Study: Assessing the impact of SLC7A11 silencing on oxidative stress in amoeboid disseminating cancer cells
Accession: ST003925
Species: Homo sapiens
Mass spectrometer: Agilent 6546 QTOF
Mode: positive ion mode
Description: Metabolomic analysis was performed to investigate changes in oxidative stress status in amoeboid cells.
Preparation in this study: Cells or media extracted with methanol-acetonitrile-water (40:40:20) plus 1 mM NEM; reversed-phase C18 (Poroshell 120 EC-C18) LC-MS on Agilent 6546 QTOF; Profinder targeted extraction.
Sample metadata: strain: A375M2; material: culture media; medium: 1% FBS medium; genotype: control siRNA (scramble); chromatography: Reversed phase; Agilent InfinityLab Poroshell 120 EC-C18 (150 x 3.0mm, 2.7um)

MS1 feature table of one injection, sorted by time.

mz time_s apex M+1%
471.230 1085 1.4e4 54
935.444 1085 8.0e3 59
525.226 1086 2.5e4 32
556.381 1086 6.3e3 -
520.247 1087 1.3e4 26
268.298 1087 7.8e3 -
451.169 1089 1.6e4 26
495.216 1090 2.7e4 27
760.588 1090 5.4e3 43
303.154 1091 1.1e4 22
337.159 1091 9.8e3 23
1069.802 1091 9.8e3 33
283.261 1094 3.0e4 23
601.249 1094 2.4e4 33
303.060 1094 6.1e3 -
523.210 1095 8.3e3 23
853.511 1096 2.5e4 55
337.102 1096 2.2e4 22
147.079 1096 1.0e4 -
121.027 1096 9.4e3 -
149.059 1096 7.6e3 -
384.093 1096 7.1e3 -
167.069 1097 2.7e4 12
323.156 1097 2.4e4 15
839.282 1097 1.4e4 40
760.577 1097 6.0e3 -
453.370 1098 6.4e3 -
555.375 1099 2.3e4 -
339.175 1099 1.5e4 22
599.232 1100 8.7e3 -
134.099 1100 6.6e3 -
407.164 1101 1.4e4 -
221.115 1101 5.2e3 -
277.177 1102 7.0e3 -
322.344 1103 6.0e3 -
321.238 1103 5.7e3 -
1083.778 1105 7.6e3 47
105.953 1105 5.9e3 -
1070.783 1105 5.9e3 41
309.276 1106 1.4e4 29
372.363 1106 1.3e4 37
365.191 1106 8.5e3 -
389.169 1106 7.2e3 39
400.339 1106 5.7e3 -
423.196 1107 2.3e4 27
337.072 1107 6.2e3 -
309.201 1107 5.6e3 -
372.345 1108 1.9e4 33
282.277 1108 1.6e4 -
653.358 1109 7.6e3 -
555.387 1110 2.3e4 -
1052.856 1111 6.5e3 -
103.955 1112 1.2e4 -
556.377 1112 6.6e3 29
397.158 1112 5.6e3 -
532.407 1112 5.5e3 -
328.396 1113 5.8e3 -
609.331 1114 2.3e4 38
186.220 1114 2.0e4 12
927.664 1116 8.1e3 79
339.248 1116 7.0e3 -
495.216 1116 6.8e3 -
1053.382 1116 5.8e3 78
298.344 1117 3.7e4 23
226.950 1117 8.9e3 -
555.393 1118 2.0e4 -
353.133 1118 1.2e4 -
574.457 1119 7.4e3 -
808.575 1120 5.2e3 53
416.370 1123 1.4e4 30
209.152 1123 1.1e4 -
431.295 1124 5.4e3 -
1084.765 1125 6.1e3 -
556.386 1127 8.1e3 -
104.106 1127 6.6e3 -
429.296 1127 6.0e3 -
413.263 1129 1.4e4 -
556.366 1129 9.9e3 -
1084.775 1129 7.6e3 -
591.454 1129 5.3e3 -
305.206 1129 5.3e3 -
571.359 1130 8.3e3 -
333.312 1130 8.1e3 -
381.143 1130 7.9e3 -
479.257 1130 5.5e3 -
301.138 1131 6.6e3 -
879.512 1131 5.8e3 78
340.391 1131 5.4e3 -
323.120 1132 2.6e4 19
365.112 1132 1.6e4 29
149.022 1132 1.1e4 -
397.138 1132 6.1e3 -
556.396 1132 6.0e3 -
413.191 1134 1.9e4 31
581.251 1134 6.4e3 52
1084.786 1135 6.7e3 -
481.399 1135 6.0e3 48
547.247 1136 6.9e3 -
147.079 1137 1.9e4 15
369.381 1137 7.9e3 37
901.507 1137 6.4e3 68
633.449 1137 5.4e3 43
347.179 1138 1.2e4 22
347.181 1139 1.0e4 26
251.124 1140 6.6e3 -
498.303 1140 6.0e3 -
457.150 1140 5.9e3 -
475.321 1141 1.5e4 29
311.292 1142 2.1e4 25
1051.854 1142 1.4e4 -
556.453 1142 1.0e4 -
557.457 1142 6.8e3 -
426.340 1144 6.7e3 -
200.199 1145 5.2e3 -
313.233 1146 8.2e3 -
382.314 1146 6.1e3 -
354.407 1146 5.8e3 -
299.217 1147 2.6e4 22
786.593 1147 6.7e3 -
539.315 1147 5.9e3 -
255.191 1148 7.0e3 -
400.376 1151 3.4e4 33
351.175 1151 1.3e4 29
439.227 1151 1.1e4 25
591.455 1152 5.9e3 -
642.313 1153 6.3e3 -
289.152 1154 3.2e4 17
465.243 1155 6.6e3 -
537.357 1155 6.2e3 -
497.218 1156 7.2e3 -
641.309 1157 1.8e4 -
451.227 1157 1.3e4 -
345.164 1158 2.0e4 17
431.312 1158 1.1e4 35
444.402 1158 6.2e3 -
241.120 1160 1.9e4 20
213.126 1160 1.2e4 -
273.146 1160 1.2e4 25
157.100 1160 5.3e3 -
351.133 1161 2.6e4 24
865.534 1161 1.3e4 57
305.172 1161 8.8e3 -
209.095 1161 5.7e3 -
243.134 1162 2.2e4 18
227.105 1164 5.4e3 -
389.394 1165 1.3e4 -
199.110 1165 1.2e4 -
143.084 1165 1.1e4 -
219.173 1165 6.4e3 -
559.512 1165 5.4e3 -
413.192 1166 5.6e3 -
282.277 1167 1.0e4 -
419.201 1167 6.4e3 -
584.487 1168 1.3e4 40
415.206 1168 7.5e3 29
584.482 1169 1.0e4 50
564.333 1169 7.3e3 -
569.379 1170 1.1e4 -
495.296 1170 5.6e3 -
189.126 1171 1.1e4 -
567.273 1172 2.7e4 30
249.183 1172 1.4e4 21
493.237 1172 1.4e4 39
569.311 1172 6.1e3 -
866.646 1172 5.2e3 64
352.243 1173 1.9e4 24
1052.859 1173 8.1e3 -
315.189 1173 5.7e3 -
810.603 1174 5.2e3 -
465.242 1175 2.6e4 26
471.289 1177 6.8e3 -
161.095 1178 3.2e4 15
294.204 1178 2.9e4 25
315.133 1178 2.3e4 19
235.131 1178 2.3e4 15
277.178 1178 1.6e4 23
813.561 1178 1.3e4 50
575.330 1178 9.9e3 55
322.236 1178 7.0e3 -
595.239 1178 5.6e3 -
203.105 1179 2.1e4 15
179.105 1179 9.6e3 -
435.196 1179 8.8e3 33
443.333 1179 5.6e3 -
607.239 1180 2.1e4 34
1148.765 1181 5.8e3 -
460.411 1182 8.2e3 -
451.227 1183 7.8e3 -
539.440 1183 6.8e3 -
801.491 1183 6.5e3 -
757.467 1186 8.7e3 45
452.516 1186 8.1e3 -
479.258 1187 2.0e4 25
530.420 1187 6.8e3 -
1086.793 1187 6.7e3 -
437.191 1188 1.2e4 -
416.261 1188 9.4e3 -
458.282 1188 7.2e3 42
497.211 1189 1.6e4 26
713.439 1189 1.4e4 40
399.235 1189 1.3e4 20
565.294 1189 8.6e3 -
395.203 1190 2.2e4 26
505.180 1190 2.1e4 33
1019.602 1190 1.5e4 77
526.272 1190 1.3e4 39
512.282 1190 9.2e3 42
225.110 1190 8.9e3 -
467.224 1190 7.2e3 -
955.422 1190 5.5e3 -
365.133 1191 2.4e4 25
669.413 1192 1.4e4 -
519.410 1193 1.3e4 -
480.401 1193 8.6e3 -
593.289 1194 1.2e4 39
565.229 1194 1.0e4 33
475.227 1195 2.2e4 -
625.389 1195 1.8e4 -
553.273 1195 7.9e3 -
507.232 1195 7.2e3 -
445.253 1196 1.1e4 -
